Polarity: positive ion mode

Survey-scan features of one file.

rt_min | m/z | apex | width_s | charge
3.15 | 413.141 | 6.1e1 | 2 | -
3.15 | 185.976 | 4.9e1 | 4 | -
3.15 | 385.848 | 2.4e1 | 4 | -
3.15 | 191.033 | 6.5e1 | 3 | -
3.15 | 445.024 | 5.9e1 | 2 | -
3.15 | 140.045 | 3.5e1 | 3 | -
3.15 | 121.029 | 2.8e1 | 3 | -
3.15 | 221.095 | 2.8e1 | 5 | -
3.16 | 158.080 | 3.6e1 | 2 | -
3.16 | 353.081 | 2.8e1 | 3 | -
3.18 | 307.168 | 5.5e1 | 4 | -
3.18 | 100.957 | 2.7e1 | 5 | -
3.18 | 381.840 | 2.5e1 | 12 | -
3.20 | 237.006 | 6.3e1 | 4 | -
3.20 | 435.034 | 5.6e1 | 4 | -
3.20 | 127.040 | 3.8e1 | 4 | -
3.21 | 399.055 | 7.5e1 | 2 | -
3.21 | 542.152 | 7.4e1 | 2 | -
3.21 | 180.079 | 6.7e1 | 3 | -
3.21 | 392.048 | 5.8e1 | 2 | -
3.21 | 145.049 | 5.0e1 | 3 | -
3.21 | 371.090 | 3.8e1 | 2 | -
3.21 | 462.054 | 2.9e1 | 3 | -
3.21 | 239.000 | 2.6e1 | 3 | -
3.21 | 149.026 | 3.2e1 | 6 | -
3.23 | 185.988 | 2.3e1 | 6 | -
3.24 | 154.966 | 8.8e1 | 40 | 1
3.24 | 147.935 | 6.7e1 | 8 | -
3.24 | 114.961 | 5.8e1 | 9 | -
3.24 | 384.843 | 4.4e1 | 6 | -
3.24 | 108.962 | 2.8e1 | 25 | -
3.25 | 137.964 | 6.7e1 | 75 | -
3.25 | 133.975 | 5.5e1 | 57 | -
3.25 | 126.967 | 2.8e1 | 7 | -
3.26 | 101.965 | 8.9e1 | 15 | -
3.26 | 178.992 | 4.3e1 | 7 | -
3.26 | 116.963 | 3.9e1 | 8 | -
3.26 | 297.078 | 3.3e1 | 4 | -
3.26 | 382.835 | 3.0e1 | 5 | -
3.26 | 135.970 | 2.3e1 | 12 | -
3.28 | 385.041 | 1.0e2 | 2 | -
3.30 | 386.838 | 2.7e1 | 12 | -
3.32 | 218.118 | 9.7e1 | 4 | -
3.32 | 190.049 | 7.1e1 | 4 | -
3.32 | 751.158 | 5.1e1 | 3 | -
3.32 | 387.984 | 4.6e1 | 2 | -
3.32 | 463.072 | 4.4e1 | 3 | -
3.32 | 1047.140 | 4.3e1 | 2 | -
3.32 | 547.031 | 3.9e1 | 3 | -
3.32 | 705.935 | 3.5e1 | 4 | -
3.32 | 472.076 | 9.7e1 | 4 | -
3.32 | 379.984 | 8.4e1 | 3 | -
3.32 | 494.115 | 6.9e1 | 3 | -
3.32 | 589.043 | 6.7e1 | 3 | -
3.32 | 706.109 | 3.5e1 | 4 | -
3.32 | 309.026 | 3.5e1 | 5 | -
3.32 | 235.539 | 3.4e1 | 3 | -
3.32 | 316.940 | 3.3e1 | 3 | -
3.32 | 354.009 | 2.8e1 | 4 | -
3.32 | 145.047 | 2.8e1 | 5 | -
3.32 | 478.979 | 2.6e1 | 3 | -
3.32 | 136.113 | 2.5e1 | 3 | -
3.33 | 546.018 | 1.0e2 | 6 | -
3.33 | 304.003 | 6.1e1 | 4 | 1
3.33 | 239.046 | 6.0e1 | 4 | -
3.33 | 401.097 | 4.0e1 | 4 | -
3.33 | 350.088 | 3.3e1 | 4 | -
3.33 | 368.095 | 3.1e1 | 4 | -
3.33 | 875.079 | 2.4e1 | 4 | -
3.34 | 425.028 | 7.1e1 | 4 | -
3.34 | 498.169 | 5.8e1 | 3 | -
3.34 | 351.098 | 5.2e1 | 5 | -
3.34 | 189.048 | 4.3e1 | 2 | -
3.34 | 177.053 | 4.2e1 | 6 | -
3.34 | 155.058 | 2.6e1 | 5 | -
3.35 | 147.932 | 5.2e1 | 6 | -
3.35 | 223.059 | 3.4e1 | 2 | -
3.35 | 146.060 | 3.3e1 | 7 | -
3.35 | 650.874 | 2.7e1 | 3 | -
3.36 | 510.975 | 4.7e1 | 5 | -
3.36 | 281.048 | 2.6e1 | 6 | -
3.36 | 134.061 | 2.4e1 | 6 | -
3.38 | 297.082 | 4.0e1 | 9 | -
3.38 | 126.971 | 2.9e1 | 3 | -
3.38 | 267.897 | 2.4e1 | 5 | -
3.39 | 114.961 | 5.8e1 | 32 | -
3.39 | 142.988 | 4.3e1 | 3 | -
3.39 | 100.961 | 3.1e1 | 5 | -
3.40 | 149.933 | 6.0e1 | 52 | -
3.40 | 149.021 | 3.0e1 | 3 | -
3.42 | 140.995 | 7.5e1 | 5 | -
3.43 | 137.965 | 6.9e1 | 16 | -
3.43 | 135.971 | 2.5e1 | 8 | -
3.43 | 378.839 | 2.3e1 | 7 | -
3.43 | 249.085 | 4.9e1 | 3 | -
3.44 | 178.989 | 4.2e1 | 3 | -
3.45 | 144.966 | 2.5e1 | 3 | -
3.46 | 185.983 | 2.3e1 | 10 | -
3.47 | 149.935 | 5.3e1 | 5 | -
3.47 | 142.991 | 4.6e1 | 8 | -
3.47 | 383.832 | 3.6e1 | 9 | -
3.47 | 457.108 | 2.8e1 | 4 | -
3.48 | 101.966 | 9.3e1 | 72 | -
3.48 | 337.140 | 2.7e1 | 4 | -
3.49 | 147.932 | 5.9e1 | 16 | -
3.49 | 382.837 | 3.9e1 | 15 | -
3.49 | 813.140 | 3.3e1 | 2 | -
3.50 | 140.995 | 9.6e1 | 3 | -
3.50 | 298.858 | 2.3e1 | 7 | -
3.51 | 149.022 | 3.1e1 | 19 | -
3.52 | 178.991 | 3.7e1 | 3 | -
3.53 | 386.840 | 2.9e1 | 3 | -
3.54 | 125.966 | 6.2e1 | 14 | -
3.54 | 130.967 | 5.0e1 | 31 | -
3.54 | 383.839 | 3.0e1 | 8 | -
3.54 | 100.958 | 4.4e1 | 10 | -
3.54 | 119.957 | 2.6e1 | 4 | -
3.55 | 130.159 | 4.1e1 | 6 | -
3.55 | 380.839 | 3.9e1 | 8 | -
3.55 | 126.967 | 3.1e1 | 16 | -
3.55 | 112.958 | 2.4e1 | 6 | -
3.56 | 384.835 | 2.8e1 | 5 | -
3.56 | 144.963 | 2.6e1 | 4 | -
3.57 | 142.993 | 5.0e1 | 4 | -
3.59 | 108.961 | 2.4e1 | 13 | -
3.59 | 386.840 | 2.7e1 | 4 | -
3.59 | 159.965 | 2.3e1 | 10 | -
3.60 | 701.130 | 2.3e1 | 3 | -
3.61 | 497.031 | 9.7e1 | 3 | -
3.61 | 147.044 | 8.5e1 | 3 | -
3.61 | 411.144 | 8.2e1 | 3 | -
3.61 | 137.060 | 8.1e1 | 3 | -
3.61 | 123.044 | 7.4e1 | 3 | -
3.61 | 515.008 | 6.7e1 | 3 | -
3.61 | 499.030 | 6.5e1 | 3 | -
3.61 | 165.056 | 4.6e1 | 3 | -
3.61 | 500.057 | 4.5e1 | 3 | -
3.61 | 514.009 | 4.4e1 | 2 | -
3.61 | 517.009 | 2.8e1 | 3 | -
3.62 | 299.001 | 6.7e1 | 3 | -
3.62 | 264.982 | 5.0e1 | 3 | -
3.62 | 440.042 | 3.4e1 | 2 | -
3.64 | 182.961 | 6.2e1 | 12 | -
3.64 | 141.988 | 2.9e1 | 6 | -
3.65 | 133.975 | 4.9e1 | 20 | -
3.65 | 281.053 | 2.8e1 | 8 | -
3.65 | 381.833 | 2.5e1 | 4 | -
3.65 | 100.957 | 2.4e1 | 4 | -
3.66 | 149.026 | 3.4e1 | 13 | -
3.67 | 440.146 | 6.3e1 | 3 | -
3.67 | 869.093 | 6.0e1 | 3 | -
3.67 | 655.086 | 3.4e1 | 3 | -
3.67 | 380.834 | 2.7e1 | 3 | -
3.68 | 887.283 | 9.2e1 | 2 | -
3.68 | 579.170 | 6.5e1 | 3 | -
3.68 | 831.124 | 6.1e1 | 3 | -
3.68 | 129.052 | 5.6e1 | 5 | -
3.68 | 832.121 | 5.5e1 | 3 | 2
3.68 | 765.214 | 3.6e1 | 3 | -
3.68 | 863.106 | 3.2e1 | 3 | -
3.68 | 384.838 | 2.9e1 | 3 | -
3.68 | 147.065 | 2.6e1 | 4 | -
3.69 | 649.082 | 9.8e1 | 4 | -
3.69 | 287.051 | 9.1e1 | 3 | -
3.69 | 571.085 | 4.8e1 | 3 | -
3.69 | 865.095 | 3.9e1 | 2 | -
3.69 | 419.581 | 3.6e1 | 4 | -
3.69 | 119.958 | 2.9e1 | 6 | -
3.70 | 100.961 | 2.8e1 | 6 | -
3.71 | 116.959 | 3.6e1 | 4 | -
3.71 | 380.841 | 2.9e1 | 5 | -
3.72 | 102.507 | 2.5e1 | 12 | -
3.73 | 350.113 | 4.9e1 | 3 | -
3.73 | 297.078 | 4.3e1 | 8 | -
3.73 | 521.195 | 3.1e1 | 3 | -
3.74 | 182.064 | 4.2e1 | 4 | -
3.74 | 383.836 | 3.7e1 | 13 | -
3.75 | 384.836 | 3.7e1 | 3 | -
3.76 | 489.043 | 6.6e1 | 3 | -
3.76 | 382.841 | 4.2e1 | 11 | -
3.76 | 517.088 | 4.2e1 | 4 | -
3.77 | 147.937 | 6.5e1 | 13 | -
3.79 | 297.081 | 4.4e1 | 20 | -
3.79 | 386.839 | 2.9e1 | 8 | -
3.79 | 185.985 | 2.3e1 | 12 | -
3.80 | 456.148 | 5.9e1 | 3 | -
3.81 | 156.990 | 2.5e1 | 5 | -
3.81 | 302.858 | 2.4e1 | 3 | -
3.82 | 233.082 | 8.8e1 | 3 | -
3.82 | 610.207 | 7.1e1 | 3 | -
3.82 | 334.022 | 6.9e1 | 2 | -
3.82 | 371.055 | 5.6e1 | 2 | -
3.82 | 449.101 | 3.3e1 | 3 | -
3.83 | 304.003 | 5.4e1 | 3 | -
3.83 | 177.054 | 5.2e1 | 26 | -
3.83 | 126.967 | 2.4e1 | 6 | -
3.85 | 139.989 | 8.4e1 | 4 | -
3.85 | 135.970 | 3.2e1 | 6 | -
3.86 | 334.016 | 3.8e1 | 2 | -
3.86 | 185.989 | 3.1e1 | 4 | -
3.86 | 538.992 | 8.0e1 | 5 | -
3.86 | 431.111 | 4.2e1 | 3 | -
3.86 | 149.024 | 3.5e1 | 13 | -
3.86 | 223.058 | 2.8e1 | 5 | -
3.86 | 386.835 | 2.8e1 | 14 | -
3.87 | 415.117 | 5.2e1 | 5 | -
3.87 | 540.985 | 3.8e1 | 3 | -
3.87 | 693.137 | 3.5e1 | 3 | -
3.88 | 231.026 | 9.6e1 | 3 | -
3.88 | 509.046 | 7.8e1 | 3 | -
3.88 | 459.054 | 7.5e1 | 3 | 1
3.88 | 299.006 | 7.2e1 | 4 | -
3.88 | 155.071 | 5.4e1 | 3 | -
3.88 | 497.029 | 5.2e1 | 3 | -
3.88 | 164.070 | 2.3e1 | 4 | -
3.89 | 454.055 | 5.3e1 | 4 | 1
3.89 | 425.080 | 3.4e1 | 4 | -
3.91 | 224.068 | 2.5e1 | 4 | -
3.92 | 380.841 | 3.6e1 | 13 | -
3.92 | 489.050 | 2.4e1 | 4 | -
3.92 | 147.933 | 6.0e1 | 5 | -
3.92 | 450.115 | 3.0e1 | 3 | -
3.92 | 119.955 | 2.4e1 | 4 | -
3.93 | 449.104 | 8.1e1 | 3 | -
3.93 | 116.961 | 4.3e1 | 3 | -
3.94 | 114.960 | 5.5e1 | 16 | -
3.96 | 112.015 | 4.1e1 | 33 | -
3.97 | 178.991 | 5.2e1 | 22 | -
3.97 | 130.967 | 5.1e1 | 22 | -
3.97 | 267.895 | 2.4e1 | 5 | -
3.97 | 153.960 | 2.4e1 | 8 | -
4.02 | 147.933 | 6.8e1 | 15 | -
4.02 | 382.842 | 3.9e1 | 7 | -
4.03 | 139.987 | 8.0e1 | 72 | -
4.03 | 379.847 | 2.3e1 | 4 | -
4.04 | 149.932 | 6.5e1 | 44 | -
4.04 | 757.221 | 5.7e1 | 6 | 1
4.04 | 119.959 | 3.6e1 | 12 | -
4.04 | 116.968 | 3.3e1 | 7 | -
4.05 | 178.990 | 5.8e1 | 10 | -
4.06 | 116.963 | 3.8e1 | 4 | -
4.06 | 126.966 | 3.4e1 | 18 | -
4.07 | 128.952 | 5.6e1 | 45 | -
4.07 | 382.834 | 3.9e1 | 5 | -
4.07 | 118.960 | 2.4e1 | 4 | -
4.08 | 251.087 | 5.5e1 | 3 | -
4.08 | 177.054 | 5.2e1 | 35 | -
4.08 | 297.083 | 3.8e1 | 16 | -
4.08 | 223.989 | 2.3e1 | 4 | -
4.10 | 200.092 | 7.5e1 | 2 | -
4.10 | 354.116 | 7.0e1 | 2 | -
4.10 | 207.067 | 4.7e1 | 4 | -
4.10 | 320.027 | 4.3e1 | 3 | -
4.10 | 104.034 | 3.3e1 | 3 | -
4.10 | 100.958 | 3.2e1 | 14 | -
4.11 | 156.988 | 6.9e1 | 4 | -
4.11 | 317.027 | 3.7e1 | 2 | -
4.14 | 133.975 | 5.0e1 | 37 | -
4.14 | 130.970 | 4.4e1 | 7 | -
4.14 | 105.038 | 9.4e1 | 3 | -
4.14 | 265.944 | 6.6e1 | 3 | -
4.14 | 384.842 | 2.8e1 | 4 | -
4.15 | 380.838 | 3.5e1 | 12 | -
4.16 | 381.842 | 2.5e1 | 4 | -
4.20 | 622.116 | 1.0e2 | 3 | 2
4.20 | 1211.310 | 8.9e1 | 2 | -
4.20 | 487.031 | 8.0e1 | 3 | -
4.20 | 1840.412 | 7.5e1 | 2 | -
4.20 | 1085.192 | 7.5e1 | 3 | 1
4.20 | 530.064 | 7.3e1 | 3 | 1
4.20 | 687.055 | 6.8e1 | 4 | 1
4.20 | 505.028 | 6.8e1 | 4 | -
4.20 | 701.077 | 6.6e1 | 3 | -
4.20 | 1084.197 | 6.5e1 | 3 | -
4.20 | 644.079 | 6.3e1 | 3 | -
4.20 | 690.081 | 5.5e1 | 3 | -
4.20 | 145.048 | 5.1e1 | 3 | -
4.20 | 550.085 | 4.9e1 | 3 | -
4.20 | 1055.189 | 4.5e1 | 3 | -
4.20 | 723.039 | 3.9e1 | 3 | -
4.20 | 731.109 | 3.4e1 | 2 | -
4.20 | 646.077 | 3.3e1 | 3 | -
4.20 | 662.084 | 3.0e1 | 2 | -
4.20 | 528.060 | 3.0e1 | 2 | -
4.20 | 493.029 | 2.6e1 | 4 | -
4.20 | 948.151 | 2.5e1 | 2 | -
4.21 | 601.169 | 6.9e1 | 3 | -
4.21 | 532.046 | 5.4e1 | 4 | -
4.21 | 503.037 | 5.0e1 | 3 | -
4.21 | 462.013 | 4.6e1 | 3 | -
4.21 | 346.550 | 4.1e1 | 3 | -
4.21 | 974.213 | 4.0e1 | 2 | -
4.21 | 695.094 | 3.9e1 | 3 | -
4.21 | 645.098 | 3.5e1 | 3 | -
4.21 | 273.525 | 3.1e1 | 4 | -
4.21 | 654.079 | 3.1e1 | 4 | -
4.21 | 365.032 | 2.7e1 | 4 | -
4.22 | 326.039 | 2.7e1 | 4 | -
4.24 | 305.006 | 3.2e1 | 3 | -
4.25 | 186.954 | 5.7e1 | 4 | -
4.25 | 116.963 | 3.0e1 | 7 | -
4.25 | 1099.177 | 2.8e1 | 5 | 1
4.25 | 100.956 | 2.6e1 | 5 | -
4.25 | 546.058 | 6.2e1 | 3 | -
4.25 | 149.930 | 4.7e1 | 3 | -
4.26 | 188.975 | 2.3e1 | 8 | -
4.27 | 158.002 | 2.3e1 | 11 | -
4.28 | 114.959 | 5.0e1 | 7 | -
4.29 | 108.963 | 2.9e1 | 36 | -
4.31 | 140.995 | 8.5e1 | 9 | -
4.32 | 565.150 | 8.2e1 | 3 | -
4.32 | 380.847 | 3.2e1 | 6 | -
4.32 | 386.842 | 2.7e1 | 7 | -
4.33 | 149.934 | 7.6e1 | 4 | -
4.34 | 133.931 | 2.5e1 | 4 | -
4.35 | 142.988 | 4.8e1 | 5 | -
4.35 | 126.969 | 3.0e1 | 11 | -
4.35 | 460.024 | 2.4e1 | 2 | -
4.36 | 128.954 | 5.8e1 | 4 | -
4.36 | 100.959 | 3.7e1 | 16 | -
4.36 | 186.953 | 6.8e1 | 3 | -
4.38 | 128.951 | 5.1e1 | 5 | -
4.38 | 112.955 | 2.8e1 | 5 | -
4.39 | 147.935 | 7.1e1 | 22 | -
4.39 | 182.964 | 5.7e1 | 4 | -
4.39 | 149.023 | 4.1e1 | 37 | -
4.39 | 135.970 | 2.6e1 | 27 | -
4.40 | 153.960 | 2.6e1 | 20 | -
4.41 | 333.086 | 6.7e1 | 3 | -
4.41 | 382.843 | 4.4e1 | 6 | -
4.41 | 201.065 | 3.9e1 | 3 | -
4.41 | 319.111 | 3.1e1 | 4 | -
4.41 | 381.848 | 2.4e1 | 5 | -
4.42 | 399.019 | 6.8e1 | 3 | -
4.42 | 430.151 | 5.5e1 | 2 | -
4.42 | 142.993 | 5.2e1 | 4 | -
4.42 | 382.838 | 4.7e1 | 8 | -
4.43 | 126.967 | 2.9e1 | 9 | -
4.45 | 185.985 | 2.7e1 | 14 | -
4.47 | 536.993 | 6.2e1 | 3 | -
4.47 | 380.840 | 3.5e1 | 10 | -
4.47 | 385.836 | 2.4e1 | 5 | -
4.47 | 130.969 | 4.2e1 | 4 | -
4.47 | 223.062 | 2.6e1 | 5 | -
4.50 | 114.958 | 4.5e1 | 15 | -
4.50 | 181.122 | 3.0e1 | 3 | -
4.51 | 177.052 | 4.4e1 | 7 | -
4.51 | 156.990 | 2.9e1 | 7 | -
4.51 | 188.974 | 2.4e1 | 5 | -
4.52 | 128.951 | 5.1e1 | 22 | -
4.52 | 313.900 | 2.6e1 | 9 | -
4.52 | 158.000 | 2.4e1 | 4 | -
4.52 | 182.963 | 5.8e1 | 6 | -
4.54 | 705.049 | 8.1e1 | 3 | -
4.54 | 706.051 | 7.1e1 | 4 | -
4.54 | 704.040 | 6.4e1 | 4 | -
4.54 | 1206.257 | 6.1e1 | 3 | -
4.54 | 669.107 | 5.3e1 | 4 | -
4.54 | 920.133 | 5.2e1 | 3 | -
4.54 | 1341.151 | 4.3e1 | 2 | -
4.54 | 703.049 | 3.7e1 | 4 | -
4.54 | 926.163 | 2.8e1 | 3 | -
4.55 | 1157.338 | 9.8e1 | 2 | -
4.55 | 534.052 | 8.6e1 | 5 | -
4.55 | 680.112 | 7.6e1 | 3 | -
4.55 | 1285.212 | 7.5e1 | 4 | -
4.55 | 433.611 | 7.2e1 | 2 | -
4.55 | 646.101 | 7.1e1 | 4 | -
4.55 | 633.080 | 6.6e1 | 5 | -
4.55 | 1163.349 | 6.5e1 | 3 | -
4.55 | 701.055 | 5.8e1 | 5 | -
4.55 | 1502.838 | 5.2e1 | 2 | 2
4.55 | 434.872 | 4.9e1 | 3 | -
4.55 | 1213.751 | 4.9e1 | 3 | -
4.55 | 709.062 | 4.9e1 | 3 | -
4.55 | 603.151 | 4.1e1 | 2 | -
4.55 | 550.056 | 4.1e1 | 4 | -
4.55 | 924.668 | 3.5e1 | 3 | 1
4.56 | 707.049 | 1.0e2 | 4 | -
4.56 | 434.602 | 7.5e1 | 2 | -
4.56 | 548.067 | 6.1e1 | 5 | 1
4.56 | 715.114 | 6.1e1 | 4 | -
4.56 | 585.174 | 4.9e1 | 4 | -
4.57 | 129.053 | 4.9e1 | 4 | -
4.58 | 297.079 | 4.2e1 | 5 | -
4.59 | 380.836 | 3.4e1 | 4 | -
4.59 | 313.904 | 2.5e1 | 14 | -
4.60 | 382.837 | 4.3e1 | 7 | -
4.60 | 520.192 | 3.0e1 | 3 | 1
4.63 | 219.103 | 4.1e1 | 2 | -
4.63 | 385.843 | 2.5e1 | 6 | -
4.63 | 126.964 | 2.4e1 | 4 | -
4.63 | 281.048 | 2.3e1 | 11 | -
4.64 | 140.993 | 9.6e1 | 23 | -
4.64 | 147.932 | 5.8e1 | 3 | -
4.65 | 783.308 | 4.0e1 | 3 | -
4.66 | 135.968 | 2.8e1 | 5 | -
4.67 | 116.961 | 3.8e1 | 5 | -
4.67 | 135.973 | 2.8e1 | 12 | -
4.67 | 108.514 | 2.3e1 | 14 | -
